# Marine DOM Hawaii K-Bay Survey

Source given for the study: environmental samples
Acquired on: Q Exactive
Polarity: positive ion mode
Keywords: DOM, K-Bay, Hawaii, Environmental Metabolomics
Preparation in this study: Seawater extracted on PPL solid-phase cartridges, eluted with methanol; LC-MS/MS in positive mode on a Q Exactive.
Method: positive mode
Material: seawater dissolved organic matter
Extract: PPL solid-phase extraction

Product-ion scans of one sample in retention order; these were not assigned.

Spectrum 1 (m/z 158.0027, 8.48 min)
mz = { 125.002, 106.992, 97.008, 78.997, 128.951 };
height = { 100, 46, 43, 10, 5 };

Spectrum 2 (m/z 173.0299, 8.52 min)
mz = { 150.014, 122.019, 132.004, 99.003 };
height = { 100, 64, 22, 11 };

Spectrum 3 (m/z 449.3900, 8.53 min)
mz = { 225.196, 226.200, 100.112 };
height = { 100, 15, 12 };

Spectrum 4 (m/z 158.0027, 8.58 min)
mz = { 125.002, 106.992, 97.008, 78.997 };
height = { 100, 44, 41, 9 };

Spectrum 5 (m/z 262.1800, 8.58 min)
mz = { 262.177, 90.977, 245.152, 228.125, 199.087, 189.090, 244.936, 133.101, 245.116 };
height = { 100, 91, 8, 7, 5, 4, 4, 4, 4 };

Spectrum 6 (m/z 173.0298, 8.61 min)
mz = { 150.014, 122.019, 132.004, 99.003, 151.018 };
height = { 100, 61, 22, 11, 4 };

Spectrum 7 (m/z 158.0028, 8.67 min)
mz = { 125.003, 106.992, 97.008, 78.997 };
height = { 100, 43, 42, 10 };

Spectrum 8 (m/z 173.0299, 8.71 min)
mz = { 150.014, 122.019, 132.004, 99.003, 151.018 };
height = { 100, 62, 23, 11, 5 };

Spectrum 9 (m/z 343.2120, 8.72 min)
mz = { 343.210, 240.232, 133.086, 95.016, 274.940, 241.236, 103.898, 79.016 };
height = { 100, 19, 3, 2, 2, 1, 1, 1 };

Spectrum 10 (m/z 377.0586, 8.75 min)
mz = { 249.146, 377.060, 250.149, 109.101, 209.154, 151.112, 107.086 };
height = { 100, 37, 18, 17, 9, 8, 4 };

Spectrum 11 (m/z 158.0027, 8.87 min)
mz = { 125.002, 106.992, 97.008, 78.997 };
height = { 100, 45, 44, 9 };

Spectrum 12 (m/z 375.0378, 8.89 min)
mz = { 245.078, 130.086, 246.082, 84.081 };
height = { 100, 26, 16, 9 };

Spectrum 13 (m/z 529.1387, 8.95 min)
mz = { 307.048, 325.059, 269.033, 225.044, 251.022, 308.052, 243.054, 326.063, 207.032, 84.960, 270.036, 226.047, 252.026 };
height = { 100, 56, 54, 35, 31, 17, 11, 11, 7, 7, 7, 4, 4 };

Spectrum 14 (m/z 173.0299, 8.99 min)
mz = { 150.014, 122.019, 132.004, 99.003, 151.018 };
height = { 100, 62, 22, 12, 4 };

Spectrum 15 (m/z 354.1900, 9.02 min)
mz = { 354.190, 313.175, 267.120, 308.904, 231.145, 173.132, 230.141, 90.977, 268.122, 217.158, 273.055, 302.254, 271.241, 209.094 };
height = { 100, 32, 23, 9, 7, 7, 7, 6, 6, 6, 5, 5, 5, 5 };

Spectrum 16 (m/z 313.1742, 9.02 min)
mz = { 313.176, 149.023, 84.960, 272.151, 118.881 };
height = { 100, 8, 6, 4, 4 };

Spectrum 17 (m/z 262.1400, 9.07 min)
mz = { 262.143, 90.977, 207.102, 116.053, 203.106, 247.120, 217.123, 159.080 };
height = { 100, 65, 9, 4, 3, 3, 3, 3 };

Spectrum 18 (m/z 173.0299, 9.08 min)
mz = { 150.014, 122.019, 132.004, 99.003, 151.018 };
height = { 100, 62, 22, 11, 5 };

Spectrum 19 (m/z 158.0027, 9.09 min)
mz = { 125.003, 106.992, 97.008, 78.997, 128.951 };
height = { 100, 44, 42, 10, 4 };

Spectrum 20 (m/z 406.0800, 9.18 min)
mz = { 278.172, 246.146, 279.177 };
height = { 100, 26, 22 };

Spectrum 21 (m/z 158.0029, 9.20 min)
mz = { 125.003, 106.992, 97.008, 78.997, 128.951 };
height = { 100, 44, 41, 9, 4 };

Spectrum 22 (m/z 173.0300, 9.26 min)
mz = { 150.014, 122.019, 132.004, 99.003, 151.018 };
height = { 100, 61, 22, 13, 4 };

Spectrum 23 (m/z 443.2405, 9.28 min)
mz = { 443.236, 383.219, 323.197, 384.223, 399.170, 421.056, 90.977, 320.991, 435.495 };
height = { 100, 71, 22, 17, 5, 4, 3, 3, 3 };

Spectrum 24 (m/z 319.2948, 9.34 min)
mz = { 242.212, 243.215, 210.185, 255.243, 95.086, 175.148, 109.101 };
height = { 100, 21, 18, 7, 5, 4, 4 };

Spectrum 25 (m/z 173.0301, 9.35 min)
mz = { 150.014, 122.019, 132.004, 99.003, 151.018 };
height = { 100, 62, 22, 12, 5 };

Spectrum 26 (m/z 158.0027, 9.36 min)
mz = { 125.003, 106.992, 97.008, 78.997, 90.977 };
height = { 100, 42, 42, 9, 5 };

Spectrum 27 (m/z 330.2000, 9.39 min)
mz = { 98.984, 207.124, 124.087, 165.114, 90.977, 176.989, 109.101, 220.935, 166.097, 294.278 };
height = { 100, 38, 24, 24, 11, 9, 7, 5, 5, 5 };

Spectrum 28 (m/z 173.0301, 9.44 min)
mz = { 150.014, 122.019, 132.004, 99.003, 151.018 };
height = { 100, 65, 23, 12, 4 };

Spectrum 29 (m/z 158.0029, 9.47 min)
mz = { 125.003, 106.992, 97.008, 78.997, 90.977, 102.091 };
height = { 100, 44, 40, 9, 6, 5 };

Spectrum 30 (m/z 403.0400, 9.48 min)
mz = { 403.038, 245.115, 150.065, 246.118, 234.122, 261.112, 90.977, 219.100, 80.045, 353.289, 203.105, 240.183 };
height = { 100, 10, 6, 2, 1, 1, 1, 1, 1, 1, 1, 1 };
